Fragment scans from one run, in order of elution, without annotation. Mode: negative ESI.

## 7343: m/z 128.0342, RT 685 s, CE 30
105.197 3
128.034 100

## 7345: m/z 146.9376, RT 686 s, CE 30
61.987 100
87.924 2
102.948 5

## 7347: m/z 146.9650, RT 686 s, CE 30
61.987 100
102.948 5

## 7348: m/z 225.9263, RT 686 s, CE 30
61.987 100
225.926 61

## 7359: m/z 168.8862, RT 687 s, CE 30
61.987 9
122.893 100

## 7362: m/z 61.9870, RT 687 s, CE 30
61.987 100

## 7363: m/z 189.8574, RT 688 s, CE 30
61.987 15
143.864 100
161.875 47
189.858 15

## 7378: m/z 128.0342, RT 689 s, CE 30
114.371 2
121.928 2
128.034 100

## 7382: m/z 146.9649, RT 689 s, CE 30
61.987 100
102.948 6

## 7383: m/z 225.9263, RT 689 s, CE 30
61.987 100
225.926 65

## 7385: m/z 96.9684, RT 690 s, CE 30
78.958 100
96.968 15

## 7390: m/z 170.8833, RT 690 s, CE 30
61.987 9
124.890 100

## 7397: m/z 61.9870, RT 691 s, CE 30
61.987 100

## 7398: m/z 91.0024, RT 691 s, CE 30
58.526 100

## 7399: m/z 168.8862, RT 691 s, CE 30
61.987 10
122.893 100

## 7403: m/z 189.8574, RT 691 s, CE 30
61.987 16
143.864 100
161.875 47
189.858 15

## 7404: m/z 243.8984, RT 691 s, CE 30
61.987 100
103.919 13
105.917 3
105.924 4
149.912 7
151.916 8
197.906 46
213.916 3
215.920 14
243.899 43

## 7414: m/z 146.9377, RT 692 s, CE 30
61.987 100
102.947 5

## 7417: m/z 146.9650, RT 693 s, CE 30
61.987 100
102.948 5

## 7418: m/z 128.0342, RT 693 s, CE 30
53.263 3
57.719 3
70.012 2
81.765 3
128.034 100

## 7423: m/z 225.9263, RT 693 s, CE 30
61.987 100
225.926 65

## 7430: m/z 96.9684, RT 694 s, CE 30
78.958 100
96.968 17

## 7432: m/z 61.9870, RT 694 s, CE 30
61.987 100

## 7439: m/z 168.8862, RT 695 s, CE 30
61.987 9
122.893 100

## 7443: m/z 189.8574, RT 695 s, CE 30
61.987 14
143.864 100
161.875 47
189.857 16

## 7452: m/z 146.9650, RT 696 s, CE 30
61.987 100
102.948 6

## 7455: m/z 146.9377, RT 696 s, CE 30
61.987 100
87.924 3
102.948 5

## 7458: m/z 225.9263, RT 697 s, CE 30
61.987 100
225.926 62

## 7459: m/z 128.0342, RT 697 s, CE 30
64.290 3
69.651 3
87.516 4
102.742 3
108.304 4
112.877 3
128.034 100

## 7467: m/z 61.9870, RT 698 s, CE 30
61.987 100

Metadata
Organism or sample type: Arabidopsis thaliana
Acquired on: Thermo Q Exactive HF hybrid Orbitrap
Method: HILIC amide, negative mode
Material: plant tissue
Data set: Arabidopsis Nit1 knockout metabolomics
